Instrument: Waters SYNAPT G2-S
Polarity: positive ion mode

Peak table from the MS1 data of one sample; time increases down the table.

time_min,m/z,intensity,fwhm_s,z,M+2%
11.49,207.1509,4.0e2,23,-,-
11.49,723.5095,3.3e2,61,-,-
11.49,305.1840,3.2e2,32,-,-
11.49,459.2783,3.2e2,23,-,-
11.54,340.1957,8.6e2,40,-,-
11.54,763.2070,7.2e2,53,-,-
11.54,354.1771,4.7e2,60,-,-
11.54,348.3277,4.3e2,37,-,-
11.54,225.1967,3.4e2,37,-,-
11.54,298.1470,3.1e2,61,-,-
11.54,759.5721,2.9e2,28,-,-
11.54,368.4251,2.2e2,23,-,-
11.60,177.1249,6.2e2,45,-,-
11.60,308.1329,5.9e2,20,-,-
11.60,137.0454,5.6e2,48,-,-
11.60,400.2177,4.4e2,65,-,-
11.60,316.9770,4.1e2,52,-,-
11.60,283.0117,4.1e2,25,-,-
11.60,327.0772,3.6e2,141,-,-
11.60,148.0967,3.0e2,61,-,-
11.68,156.1022,1.2e3,17,-,-
11.68,359.0219,8.3e2,23,-,-
11.68,176.8750,8.2e2,65,-,-
11.68,346.3121,5.4e2,53,-,-
11.68,248.1629,5.1e2,68,-,-
11.68,538.1592,3.6e2,53,-,-
11.68,760.5912,3.6e2,20,-,-
11.68,195.0130,3.6e2,57,-,-
11.68,228.2323,2.6e2,28,-,-
11.68,489.0528,2.5e2,37,-,-
11.74,134.1175,1.1e3,134,-,-
11.74,207.0321,9.0e2,100,-,-
11.74,417.0472,6.9e2,48,-,-
11.74,178.1435,6.1e2,85,-,-
11.74,801.2485,3.2e2,105,-,-
11.74,764.2110,3.2e2,60,-,-
11.82,457.1663,1.0e3,25,-,-
11.82,258.1066,9.4e2,25,-,-
11.82,787.6671,6.1e2,53,-,-
11.82,383.0617,5.5e2,105,-,-
11.82,457.2702,5.1e2,65,-,-
11.82,556.4393,4.6e2,73,-,-
11.82,185.0957,4.1e2,57,-,-
11.82,209.2014,4.1e2,77,-,-
11.82,430.2412,3.7e2,48,-,-
11.82,158.9527,3.6e2,24,-,-
11.82,234.1840,3.0e2,80,-,-
11.82,400.2135,3.0e2,25,-,-
11.82,178.1220,2.8e2,37,-,-
11.82,249.1962,2.6e2,45,-,-
11.88,566.1926,1.5e3,12,-,-
11.88,429.0897,1.3e3,24,-,-
11.88,663.4481,1.0e3,28,-,-
11.88,766.1786,8.8e2,25,-,-
11.88,218.1504,5.4e2,15,-,-
11.88,251.0423,5.2e2,33,-,-
11.88,838.2292,5.2e2,60,-,-
11.88,130.0499,4.7e2,61,-,-
11.88,693.1735,4.2e2,40,-,-
11.88,348.3235,3.8e2,28,-,-
11.88,225.1449,3.7e2,37,-,-
11.88,212.1636,3.6e2,20,-,-
11.88,752.2294,3.5e2,68,-,-
11.88,182.1175,3.2e2,45,-,-
11.88,223.0445,2.7e2,37,-,-
11.88,164.1273,2.3e2,37,-,-
11.96,686.1494,1.4e3,15,-,-
11.96,121.0397,7.7e2,322,-,-
11.96,272.1738,6.9e2,40,-,-
11.96,742.1426,5.5e2,20,-,-
11.96,568.1848,5.2e2,20,-,-
11.96,309.1876,4.9e2,53,-,-
11.96,236.1496,4.3e2,40,-,-
11.96,506.3128,4.0e2,37,-,-
11.96,151.8619,3.5e2,45,-,-
11.96,153.1018,2.5e2,53,-,-
11.96,353.1887,2.3e2,37,-,-
12.02,297.1437,1.2e3,213,-,-
12.02,216.9284,5.1e2,48,-,-
12.02,111.0918,4.4e2,117,-,-
12.02,476.3057,3.8e2,77,-,-
12.02,103.0750,3.3e2,44,-,-
12.02,178.0042,3.2e2,23,-,-
12.02,381.0819,3.2e2,28,-,-
12.02,174.9726,2.1e2,44,-,-
12.07,312.1643,1.4e3,28,-,-
12.07,338.1447,4.1e2,25,-,-
12.07,170.1176,3.6e2,97,-,-
12.07,223.0634,3.4e2,105,-,-
12.07,432.2193,3.3e2,20,-,-
12.07,119.0886,3.2e2,61,-,-
12.15,232.1391,1.0e3,16,-,-
12.15,297.2163,9.0e2,274,-,-
12.15,139.0503,8.6e2,178,-,-
12.15,283.0425,6.4e2,57,-,-
12.15,269.2662,4.0e2,202,-,-
12.15,109.1013,3.3e2,40,-,-
12.15,239.1444,3.3e2,28,-,-
12.15,324.9863,3.2e2,25,-,-
12.15,158.1527,2.6e2,40,-,-
12.15,175.1341,2.2e2,20,-,-
12.21,365.1031,3.3e2,25,-,-
12.21,224.1654,2.9e2,25,-,-
12.29,710.1985,5.1e2,101,-,-
12.29,237.1599,5.0e2,110,-,-
12.29,325.2107,4.3e2,128,-,-
12.29,402.0723,3.6e2,133,-,-
12.29,187.1444,3.3e2,32,-,-
12.29,427.3883,3.2e2,96,-,-
12.35,472.1786,1.0e3,17,-,-
12.35,299.0192,9.0e2,61,-,-
12.35,272.1704,7.0e2,50,-,-
12.35,359.1233,6.7e2,77,-,-
12.35,343.2987,5.9e2,68,-,-
12.35,601.0855,5.1e2,20,-,-
12.35,419.0440,5.0e2,28,-,-
12.35,283.0532,4.9e2,52,-,-
12.35,351.0947,3.2e2,93,-,-
12.35,309.1636,2.8e2,48,-,-
12.43,210.1567,8.4e2,153,-,-
12.43,296.2938,7.5e2,61,-,-
12.43,786.5966,6.7e2,57,-,-
12.43,328.2092,5.0e2,65,-,-
12.43,457.1680,4.8e2,45,-,-
12.43,303.1741,4.3e2,45,-,-
12.43,154.0859,4.2e2,80,-,-
12.43,760.5782,4.0e2,37,-,-
12.43,225.1958,3.9e2,138,-,-
12.43,242.2840,3.9e2,100,-,-
12.43,161.1303,3.0e2,20,-,-
12.49,328.6941,1.3e3,37,2,-
12.49,673.0917,1.0e3,20,-,-
12.49,130.0499,9.7e2,17,-,-
12.49,647.1796,9.4e2,20,-,-
12.49,787.6635,7.2e2,89,-,-
12.49,815.7017,6.2e2,170,-,-
12.49,407.3353,4.9e2,254,-,-
12.49,290.1737,4.4e2,72,-,-
12.49,236.1642,4.0e2,258,-,-
12.49,225.1466,3.6e2,96,-,-
12.49,343.0144,3.3e2,68,-,-
12.49,788.6769,3.2e2,57,-,-
12.49,354.2831,3.2e2,41,-,-
12.49,182.1168,2.7e2,41,-,-
12.49,305.1838,2.2e2,25,-,-
12.55,418.0457,7.3e2,28,-,-
12.55,375.0978,7.1e2,110,-,-
12.55,265.0044,6.0e2,24,-,-
12.55,244.1667,4.5e2,20,-,-
12.55,446.1344,3.9e2,125,-,-
12.55,800.2419,3.8e2,57,-,-
12.55,180.1017,3.6e2,37,-,-
12.55,375.9984,2.9e2,40,-,-
12.55,154.1227,2.9e2,45,-,-
12.55,641.0508,2.9e2,45,-,-
12.63,430.0879,4.0e2,45,-,-
12.63,399.2500,3.9e2,97,-,-
12.63,164.1059,3.4e2,88,-,-
12.63,181.9982,3.3e2,40,-,-
12.63,137.0459,3.3e2,60,-,-
12.63,477.2979,3.2e2,44,-,-
12.63,210.1121,2.6e2,15,-,-
12.68,149.0234,1.2e3,40,-,-
12.68,601.3300,7.9e2,53,1,-
12.68,614.1694,7.7e2,20,-,-
12.68,389.1028,6.1e2,17,-,-
12.68,298.1875,4.3e2,23,-,-
12.68,220.9899,3.7e2,90,-,-
12.68,157.0429,3.5e2,17,-,-
12.68,310.2194,3.2e2,81,-,-
12.68,154.0882,3.2e2,36,-,-
12.68,254.1393,3.0e2,45,-,-
12.68,489.2884,2.8e2,72,-,-
12.76,307.2003,5.6e2,154,-,-
12.76,237.1960,4.8e2,181,-,-
12.76,118.0652,2.9e2,45,-,-
12.76,250.1793,2.9e2,45,-,-
12.82,210.0891,1.1e3,28,-,-
12.82,252.1698,9.0e2,258,-,-
12.82,751.2267,7.9e2,153,-,-
12.82,250.0927,6.1e2,28,-,-
12.82,239.1461,4.6e2,33,-,-
12.82,710.2096,4.1e2,53,-,-
12.82,184.1698,3.9e2,60,-,-
12.82,363.3080,3.9e2,76,-,-
12.82,164.0916,3.9e2,113,-,-
12.82,273.1667,3.8e2,52,-,-
12.82,170.1374,3.5e2,96,-,-
12.82,758.5770,3.0e2,57,-,-
12.90,206.0549,1.2e3,15,-,-
12.90,158.9512,8.3e2,33,-,-
12.90,146.9817,7.7e2,37,-,-
12.90,207.0338,7.4e2,73,-,-
12.90,184.9655,6.5e2,15,-,-
12.90,112.1123,6.2e2,35,-,-
12.90,445.2630,4.9e2,161,-,-
12.90,239.1153,4.7e2,48,-,-
12.90,608.3845,3.8e2,28,-,-
12.90,399.3604,2.8e2,53,-,-
12.96,571.3470,8.3e2,15,-,-
